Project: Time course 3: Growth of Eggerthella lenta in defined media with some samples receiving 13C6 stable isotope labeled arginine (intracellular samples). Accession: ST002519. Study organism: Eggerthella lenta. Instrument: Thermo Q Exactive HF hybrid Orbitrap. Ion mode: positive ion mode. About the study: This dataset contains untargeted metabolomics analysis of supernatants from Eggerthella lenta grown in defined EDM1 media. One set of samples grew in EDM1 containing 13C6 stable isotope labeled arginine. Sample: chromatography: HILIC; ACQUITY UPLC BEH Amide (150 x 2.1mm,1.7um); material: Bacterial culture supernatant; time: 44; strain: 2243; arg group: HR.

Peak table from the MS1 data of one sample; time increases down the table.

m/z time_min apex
214.0396 6.84 5.3e4
374.8089 6.85 2.4e5
380.2183 6.85 1.5e5
247.0579 6.85 1.4e5
710.6546 6.85 8.2e4
196.1548 6.85 6.4e4
234.1258 6.86 6.7e5
458.7702 6.86 2.7e5
236.1409 6.86 2.1e5
542.7319 6.86 2.1e5
203.2235 6.86 2.0e5
201.0886 6.86 1.2e5
544.7300 6.86 1.1e5
63.0104 6.86 8.2e4
628.6913 6.86 7.4e4
117.1387 6.86 5.7e4
197.0688 6.86 5.4e4
166.0730 6.86 5.2e4
214.0298 6.87 2.1e5
79.9898 6.87 1.3e5
128.1183 6.87 1.2e5
126.9209 6.87 9.8e4
376.8070 6.87 8.0e4
294.8435 6.87 7.2e4
63.0113 6.87 5.6e4
156.0423 6.88 8.8e4
214.0351 6.90 1.8e5
95.0492 6.90 1.8e5
77.0390 6.91 5.5e5
214.1089 6.91 3.6e5
626.6932 6.91 1.3e5
101.0792 6.91 9.8e4
214.0565 6.91 5.0e4
196.1875 6.91 4.8e4
214.0705 6.93 3.0e5
214.1442 6.93 1.7e5
459.8983 6.93 8.4e4
627.8211 6.93 7.4e4
532.7031 6.93 5.4e4
214.1474 6.94 2.9e5
232.0269 6.94 1.1e5
78.0422 6.94 4.5e4
345.1845 6.95 6.0e5
112.8958 6.95 4.1e5
214.0330 6.95 2.6e5
132.5319 6.95 2.3e5
131.6747 6.95 2.1e5
291.9752 6.95 2.0e5
114.8929 6.95 1.3e5
375.9365 6.95 7.5e4
69.0701 6.95 7.5e4
543.8592 6.95 7.2e4
75.0317 6.95 6.6e4
85.8717 6.95 6.4e4
86.3212 6.95 5.7e4
86.3225 6.95 5.6e4
364.7802 6.95 4.8e4
73.0287 6.95 4.6e4
280.8187 6.96 1.9e5
173.1285 6.96 9.9e4
213.2076 6.96 8.0e4
282.8162 6.96 7.9e4
439.0335 6.96 7.6e4
366.7778 6.96 4.9e4
85.8726 6.96 4.7e4
88.0758 6.97 3.4e5
132.5291 6.97 1.6e5
131.6771 6.97 1.5e5
176.0918 6.99 1.6e5
115.0867 7.00 6.8e5
159.1212 7.00 5.4e4
375.0988 7.00 4.4e4
70.0653 7.01 3.1e5
120.1035 7.01 2.0e5
196.1795 7.01 1.3e5
200.1641 7.01 8.1e4
167.1544 7.01 6.0e4
139.9150 7.01 5.9e4
353.9445 7.01 4.8e4
200.1917 7.01 4.6e4
266.1518 7.01 4.4e4
116.1071 7.02 5.8e4
214.1362 7.02 4.8e4
145.1702 7.02 4.8e4
198.1767 7.03 1.7e5
135.0805 7.03 5.9e4
196.1554 7.05 5.7e4
88.0758 7.06 1.8e5
135.1143 7.06 6.7e4
268.8545 7.06 5.5e4
214.1230 7.07 6.6e4
77.0389 7.11 5.6e5
69.0699 7.11 4.2e5
182.0817 7.11 8.9e4
221.9986 7.11 4.6e4
214.1118 7.12 1.9e5
269.9830 7.12 1.7e5
204.1235 7.12 1.4e5
175.1192 7.12 8.0e4
207.1418 7.12 5.9e4
